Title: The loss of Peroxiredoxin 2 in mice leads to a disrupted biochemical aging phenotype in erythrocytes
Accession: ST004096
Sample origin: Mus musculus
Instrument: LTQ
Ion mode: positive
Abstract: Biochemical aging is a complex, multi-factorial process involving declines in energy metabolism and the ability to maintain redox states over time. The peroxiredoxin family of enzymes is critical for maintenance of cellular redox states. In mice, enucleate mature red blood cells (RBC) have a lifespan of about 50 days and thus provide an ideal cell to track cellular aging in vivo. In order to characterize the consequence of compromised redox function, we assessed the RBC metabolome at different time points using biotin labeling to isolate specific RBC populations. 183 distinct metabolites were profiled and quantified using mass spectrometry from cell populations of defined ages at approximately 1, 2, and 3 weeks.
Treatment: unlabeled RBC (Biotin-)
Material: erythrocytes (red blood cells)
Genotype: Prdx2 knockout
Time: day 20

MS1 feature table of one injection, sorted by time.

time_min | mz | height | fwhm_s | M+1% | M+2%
0.28 | 411.6 | 1.1e4 | 4 | - | -
0.36 | 394.4 | 4.5e4 | 2 | - | -
0.47 | 329.8 | 1.3e4 | 21 | - | -
0.53 | 164.9 | 9.2e4 | 3 | - | -
0.53 | 150.3 | 6.9e4 | 4 | - | -
0.54 | 166.1 | 6.8e4 | 4 | - | -
0.54 | 298.2 | 6.8e4 | 7 | 23 | 9
0.54 | 149.0 | 6.2e4 | 4 | - | -
0.54 | 139.0 | 6.1e4 | 4 | - | -
0.54 | 164.1 | 3.3e4 | 5 | - | -
0.54 | 120.1 | 2.2e4 | 3 | - | -
0.55 | 234.1 | 5.1e4 | 4 | - | -
0.55 | 178.9 | 3.3e4 | 4 | - | -
0.55 | 161.1 | 1.9e4 | 5 | - | -
0.55 | 235.1 | 1.7e4 | 4 | - | -
0.55 | 286.9 | 1.1e4 | 5 | - | -
0.56 | 136.2 | 4.0e4 | 5 | - | -
0.56 | 138.1 | 3.3e4 | 4 | - | -
0.56 | 106.1 | 2.2e4 | 3 | - | -
0.58 | 223.0 | 3.3e4 | 11 | - | -
0.58 | 237.1 | 1.9e4 | 3 | - | -
0.58 | 255.1 | 1.9e4 | 6 | - | -
0.58 | 221.0 | 1.6e4 | 3 | - | -
0.58 | 472.7 | 1.5e4 | 2 | 22 | -
0.58 | 388.8 | 1.5e4 | 3 | - | -
0.58 | 306.9 | 1.2e4 | 3 | - | -
0.58 | 289.0 | 1.1e4 | 2 | - | -
0.59 | 239.1 | 1.8e4 | 3 | - | -
0.59 | 372.7 | 1.6e4 | 2 | - | -
0.59 | 305.0 | 1.5e4 | 2 | - | -
0.59 | 245.1 | 1.4e4 | 5 | - | -
0.59 | 108.1 | 1.3e4 | 5 | - | -
0.59 | 140.1 | 1.2e4 | 7 | - | -
0.59 | 320.9 | 1.2e4 | 3 | - | -
0.59 | 541.9 | 1.1e4 | 3 | - | -
0.60 | 462.7 | 4.7e4 | 4 | - | -
0.60 | 145.1 | 2.8e4 | 7 | - | -
0.60 | 188.2 | 2.1e4 | 6 | - | -
0.61 | 173.1 | 4.4e4 | 11 | - | -
0.61 | 417.4 | 4.3e4 | 5 | - | -
